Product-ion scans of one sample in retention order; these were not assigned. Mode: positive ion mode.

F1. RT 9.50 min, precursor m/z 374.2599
95.086 12% | 109.103 6% | 112.030 4% | 122.110 4% | 131.000 22% | 133.104 6% | 145.101 4% | 149.011 21% | 150.969 4% | 161.128 5% | 167.023 39% | 175.148 4% | 197.122 8% | 199.003 4% | 223.048 17% | 223.095 4% | 245.944 4% | 263.237 5% | 283.239 5% | 287.178 4% | 319.193 20% | 320.195 9% | 337.162 8% | 337.205 100% | 338.205 8% | 339.200 6% | 355.210 11% | 356.224 4% | 360.222 4%

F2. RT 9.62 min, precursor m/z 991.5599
107.085 3% | 681.344 10% | 715.341 2% | 831.501 3% | 991.552 100%

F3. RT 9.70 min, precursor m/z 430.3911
96.052 4% | 109.100 4% | 119.086 4% | 137.061 4% | 185.133 4% | 245.116 5% | 311.260 14% | 311.296 100% | 312.264 5% | 312.299 21% | 313.301 5% | 319.197 13% | 337.206 49% | 338.208 6% | 339.147 4% | 355.217 8% | 430.391 8%

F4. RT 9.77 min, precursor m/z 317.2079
105.034 60% | 157.015 73% | 165.005 66% | 189.042 97% | 193.120 61% | 239.096 69% | 245.105 100% | 246.909 61% | 279.130 61% | 297.139 81%

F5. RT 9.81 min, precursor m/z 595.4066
317.178 100% | 318.182 19% | 335.189 94% | 336.193 21% | 337.194 5% | 358.205 4%

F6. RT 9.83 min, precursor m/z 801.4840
121.097 1% | 173.127 1% | 211.138 1% | 243.088 1% | 275.201 1% | 283.015 3% | 307.226 1% | 323.188 1% | 333.205 4% | 334.211 2% | 335.254 1% | 363.219 1% | 469.269 1% | 491.132 1% | 491.263 16% | 492.268 5% | 519.263 2% | 520.263 3% | 521.253 1% | 521.278 1% | 523.240 1% | 524.291 1% | 541.382 2% | 542.396 1% | 551.285 5% | 552.290 1% | 553.294 1% | 559.408 1% | 621.412 1% | 623.426 1% | 639.428 1% | 703.410 1% | 705.294 1% | 798.436 1% | 799.462 3% | 801.473 100%

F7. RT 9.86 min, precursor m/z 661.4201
133.098 4% | 189.125 6% | 221.092 4% | 279.121 4% | 335.194 6% | 343.147 5% | 343.224 57% | 344.228 11% | 377.197 4% | 413.185 4% | 462.250 5% | 476.271 14% | 534.317 4% | 548.337 5% | 552.196 5% | 589.297 4% | 589.355 22% | 590.360 18% | 645.391 4% | 661.415 100%

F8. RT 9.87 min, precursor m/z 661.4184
102.030 3% | 134.107 3% | 147.119 3% | 150.049 5% | 222.107 4% | 263.140 4% | 269.169 3% | 295.207 4% | 335.206 4% | 335.242 3% | 343.221 8% | 344.227 6% | 377.206 7% | 462.260 4% | 476.270 13% | 535.319 5% | 543.347 7% | 589.298 4% | 589.360 20% | 590.365 12% | 657.378 3% | 661.413 100%

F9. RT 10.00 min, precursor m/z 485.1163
121.102 9% | 165.023 5% | 206.877 5% | 227.039 11% | 228.051 5% | 280.841 5% | 283.262 5% | 285.025 5% | 301.063 7% | 302.059 5% | 357.057 5% | 485.114 100%

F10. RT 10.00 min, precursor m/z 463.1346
167.054 8% | 207.033 9% | 223.062 35% | 224.063 7% | 224.986 3% | 225.043 100% | 226.043 14% | 227.023 6% | 227.043 7% | 229.023 3% | 266.998 5% | 281.053 12% | 283.034 10% | 285.010 11% | 286.011 4% | 299.062 78% | 300.064 22% | 301.062 13% | 302.059 5% | 355.067 4% | 356.071 4%

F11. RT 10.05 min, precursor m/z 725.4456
109.056 5% | 122.103 3% | 137.060 3% | 194.125 3% | 211.043 3% | 211.133 5% | 225.156 3% | 277.179 4% | 287.177 3% | 469.204 17% | 470.197 3% | 470.228 4% | 497.305 13% | 498.302 5% | 725.444 100%

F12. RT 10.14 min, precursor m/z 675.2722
163.097 5% | 229.213 5% | 347.255 6% | 513.179 15% | 514.169 12% | 515.167 6% | 557.237 29% | 558.252 11% | 559.246 11% | 559.295 5% | 588.244 10% | 600.229 10% | 601.236 5% | 611.246 5% | 615.247 100% | 616.244 50% | 617.200 5% | 617.242 26% | 618.202 5% | 643.243 20% | 644.251 8% | 645.239 7% | 675.276 13%

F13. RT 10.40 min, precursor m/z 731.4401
96.088 3% | 145.099 2% | 159.118 3% | 162.139 3% | 163.111 3% | 201.073 2% | 211.153 3% | 217.156 3% | 220.100 2% | 235.131 5% | 275.206 3% | 313.274 3% | 349.238 3% | 453.209 9% | 454.174 3% | 454.218 4% | 519.298 11% | 520.289 9% | 594.278 3% | 622.033 3% | 685.294 3% | 731.434 100%

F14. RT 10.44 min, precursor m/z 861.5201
107.050 4% | 117.068 4% | 123.086 4% | 147.119 9% | 149.111 3% | 161.123 4% | 171.118 6% | 189.128 7% | 207.138 26% | 208.139 3% | 233.151 3% | 239.240 6% | 281.174 100% | 282.179 13% | 293.055 5% | 305.183 3% | 313.217 3% | 313.273 58% | 314.279 13% | 405.061 4% | 519.403 68% | 520.407 26% | 521.405 4% | 601.519 4% | 801.482 6% | 802.464 3%

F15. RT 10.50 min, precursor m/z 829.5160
108.079 3% | 333.203 8% | 336.264 3% | 519.294 20% | 520.289 3% | 521.286 3% | 549.265 5% | 550.271 4% | 551.290 10% | 566.547 6% | 573.487 6% | 826.525 7% | 827.409 5% | 827.486 30% | 829.506 100%

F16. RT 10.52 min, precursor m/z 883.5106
181.122 1% | 223.078 1% | 229.037 1% | 281.182 3% | 321.037 1% | 433.696 1% | 465.206 1% | 567.221 1% | 627.268 6% | 628.266 4% | 629.298 1% | 659.366 5% | 660.361 1% | 721.440 2% | 883.500 100%

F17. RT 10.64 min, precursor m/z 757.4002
121.070 4% | 135.117 6% | 167.029 6% | 184.074 11% | 217.152 4% | 269.101 15% | 286.168 4% | 311.103 6% | 474.121 4% | 511.285 41% | 512.286 7% | 513.296 9% | 598.423 5% | 645.471 9% | 757.396 100%

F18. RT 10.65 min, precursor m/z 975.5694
115.038 17% | 277.227 19% | 351.179 16% | 353.252 18% | 611.340 18% | 643.996 22% | 681.342 100% | 682.351 19% | 697.332 51% | 698.329 21% | 813.526 28%

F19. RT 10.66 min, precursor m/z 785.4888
184.073 92% | 291.190 16% | 317.213 14% | 335.253 15% | 367.246 18% | 491.256 100% | 492.271 21% | 535.283 30% | 783.484 35%

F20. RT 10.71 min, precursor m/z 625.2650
393.970 5% | 455.987 3% | 475.993 4% | 477.990 6% | 540.005 16% | 541.008 4% | 558.017 6% | 622.029 100% | 623.032 29%

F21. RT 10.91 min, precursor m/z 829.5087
99.047 2% | 151.137 2% | 177.124 2% | 313.284 2% | 331.156 2% | 333.206 3% | 335.263 2% | 413.217 2% | 447.079 3% | 507.406 2% | 519.296 15% | 520.291 6% | 522.305 2% | 535.297 2% | 551.286 9% | 552.285 4% | 566.556 4% | 567.547 4% | 573.482 5% | 743.448 2% | 827.488 2% | 827.580 2% | 829.505 100%

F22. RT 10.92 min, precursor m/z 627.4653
109.091 5% | 133.103 5% | 145.098 10% | 149.097 11% | 161.129 7% | 171.122 5% | 183.117 7% | 213.158 7% | 219.174 20% | 227.125 7% | 251.165 7% | 270.982 6% | 275.205 6% | 279.151 5% | 313.277 7% | 335.259 22% | 336.259 9% | 373.968 8% | 376.923 5% | 393.980 6% | 395.974 6% | 478.997 7% | 540.018 9% | 542.011 11% | 624.036 100% | 625.038 16%

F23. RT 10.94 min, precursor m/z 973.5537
136.051 2% | 145.094 2% | 233.059 2% | 315.190 2% | 335.279 2% | 349.225 2% | 448.097 2% | 609.438 2% | 646.160 2% | 681.351 7% | 682.344 3% | 695.322 6% | 830.497 2% | 969.570 10% | 970.586 14% | 971.580 5% | 971.656 2% | 973.549 100%

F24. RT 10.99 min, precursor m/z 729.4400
111.045 6% | 137.058 49% | 137.134 7% | 150.099 9% | 163.146 5% | 175.137 7% | 203.181 6% | 221.195 8% | 231.176 8% | 249.188 22% | 250.188 7% | 267.163 6% | 277.180 100% | 278.188 10% | 295.191 18% | 296.187 6% | 335.249 5% | 351.217 10% | 608.504 8% | 613.456 45% | 614.455 25% | 622.040 6%

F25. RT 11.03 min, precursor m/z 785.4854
91.039 1% | 97.027 1% | 133.102 1% | 135.117 1% | 145.048 1% | 149.131 1% | 159.119 1% | 177.128 1% | 184.073 3% | 203.057 1% | 229.154 1% | 259.207 1% | 261.218 1% | 275.197 1% | 293.061 1% | 299.153 1% | 307.228 2% | 308.234 1% | 317.211 1% | 335.256 2% | 349.236 1% | 351.184 1% | 403.281 1% | 469.271 1% | 491.260 19% | 492.264 6% | 493.271 1% | 507.240 1% | 508.256 1% | 519.299 2% | 535.214 1% | 535.288 9% | 536.253 1% | 536.298 1% | 609.450 2% | 785.480 100%

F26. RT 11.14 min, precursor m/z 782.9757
109.100 3% | 133.100 4% | 147.117 4% | 158.997 3% | 184.070 3% | 243.084 5% | 259.208 9% | 293.054 3% | 307.231 10% | 317.208 6% | 333.243 5% | 469.278 8% | 491.262 100% | 492.263 19% | 507.260 5% | 535.291 32% | 536.222 4% | 536.294 9% | 563.276 6% | 569.280 3% | 623.431 4% | 715.402 5% | 716.414 4%

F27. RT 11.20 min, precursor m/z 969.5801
275.207 4% | 335.250 6% | 519.292 5% | 659.375 6% | 713.324 8% | 714.342 5% | 786.487 4% | 829.510 8% | 830.498 4% | 966.531 4% | 969.580 100%

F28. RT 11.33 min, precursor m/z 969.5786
145.052 2% | 659.379 4% | 713.331 4% | 829.509 6% | 830.511 6% | 967.545 6% | 969.573 100%

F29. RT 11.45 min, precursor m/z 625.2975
393.970 4% | 455.987 3% | 475.994 4% | 477.990 6% | 531.238 5% | 540.007 16% | 541.009 4% | 549.248 4% | 558.017 5% | 559.233 4% | 591.261 7% | 622.029 100% | 623.033 32% | 623.285 10%

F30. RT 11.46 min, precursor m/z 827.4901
305.969 5% | 519.295 20% | 520.295 4% | 549.267 8% | 566.547 9% | 827.488 100%

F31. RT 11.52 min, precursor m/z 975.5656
528.202 4% | 681.350 7% | 682.351 7% | 697.342 6% | 972.597 6% | 975.560 100%

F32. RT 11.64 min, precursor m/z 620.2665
269.937 4% | 287.948 4% | 289.944 7% | 290.928 4% | 291.940 4% | 331.953 10% | 333.950 4% | 351.961 8% | 352.945 3% | 353.956 5% | 373.967 3% | 393.971 20% | 395.967 4% | 413.976 15% | 415.974 13% | 455.987 22% | 457.983 7% | 474.200 3% | 475.213 6% | 475.994 19% | 477.990 39% | 478.985 4% | 487.214 4% | 494.005 3% | 533.253 18% | 534.258 7% | 540.006 100% | 541.009 8% | 558.016 33% | 561.249 65% | 562.253 20% | 563.259 5% | 589.246 4% | 593.276 24% | 594.278 9%

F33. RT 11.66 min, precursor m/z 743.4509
79.054 4% | 95.084 6% | 97.097 4% | 105.069 5% | 111.043 6% | 133.093 5% | 137.057 28% | 137.134 7% | 163.116 7% | 163.153 5% | 175.115 10% | 189.125 6% | 193.126 6% | 203.171 4% | 221.189 5% | 231.171 14% | 232.186 7% | 249.188 32% | 277.145 6% | 277.181 100% | 278.182 22% | 295.193 13% | 296.200 8% | 306.276 8% | 337.261 8% | 340.144 4% | 351.211 8% | 573.477 4% | 613.445 37% | 614.440 13%

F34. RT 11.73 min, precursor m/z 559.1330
223.065 2% | 225.063 4% | 227.050 4% | 281.042 2% | 285.009 4% | 286.011 3% | 286.997 3% | 299.055 3% | 301.057 2% | 302.063 2% | 357.073 4% | 358.067 2% | 544.874 2% | 559.131 100%

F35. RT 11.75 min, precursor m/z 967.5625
173.118 1% | 549.260 1% | 659.357 5% | 711.323 5% | 712.327 3% | 713.322 1% | 805.500 3% | 827.489 4% | 828.500 4% | 967.557 100%

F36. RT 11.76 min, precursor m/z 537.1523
167.055 10% | 207.032 3% | 223.065 40% | 224.067 8% | 225.042 63% | 226.042 14% | 227.029 7% | 256.266 4% | 266.999 17% | 268.000 4% | 268.973 5% | 281.051 11% | 282.052 4% | 285.010 95% | 286.009 20% | 287.010 7% | 288.012 3% | 299.061 72% | 300.061 18% | 301.057 13% | 303.022 13% | 304.021 9% | 355.069 100% | 356.070 23% | 357.070 11% | 358.065 4% | 359.029 7% | 371.102 10% | 373.088 11% | 374.076 3%

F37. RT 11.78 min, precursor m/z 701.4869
184.073 100% | 185.077 4% | 669.287 4%

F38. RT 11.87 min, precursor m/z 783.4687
184.069 5% | 185.067 3% | 287.175 6% | 492.265 2% | 505.194 3% | 505.242 19% | 519.297 15% | 520.300 3% | 521.285 2% | 783.466 100%

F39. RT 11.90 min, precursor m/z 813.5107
171.116 5% | 177.158 5% | 184.073 39% | 185.074 7% | 223.081 5% | 317.213 6% | 367.245 5% | 519.291 29% | 520.296 9% | 535.300 11% | 536.300 8% | 811.534 5% | 813.514 100%

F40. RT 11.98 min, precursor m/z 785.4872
107.082 3% | 123.076 3% | 127.038 3% | 131.085 2% | 153.089 3% | 184.073 19% | 227.189 2% | 240.153 2% | 275.206 2% | 291.197 2% | 307.228 4% | 313.272 2% | 337.264 3% | 369.202 2% | 383.240 2% | 491.264 25% | 492.264 7% | 535.297 7% | 783.483 5% | 785.484 100%

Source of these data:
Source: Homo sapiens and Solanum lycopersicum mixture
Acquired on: maXis
Preparation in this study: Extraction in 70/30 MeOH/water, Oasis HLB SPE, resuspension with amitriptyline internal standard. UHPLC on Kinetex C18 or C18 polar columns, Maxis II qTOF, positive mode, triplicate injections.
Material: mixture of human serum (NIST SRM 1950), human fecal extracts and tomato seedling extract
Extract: 70/30 methanol/water, SPE Oasis HLB
Serum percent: 0
Title: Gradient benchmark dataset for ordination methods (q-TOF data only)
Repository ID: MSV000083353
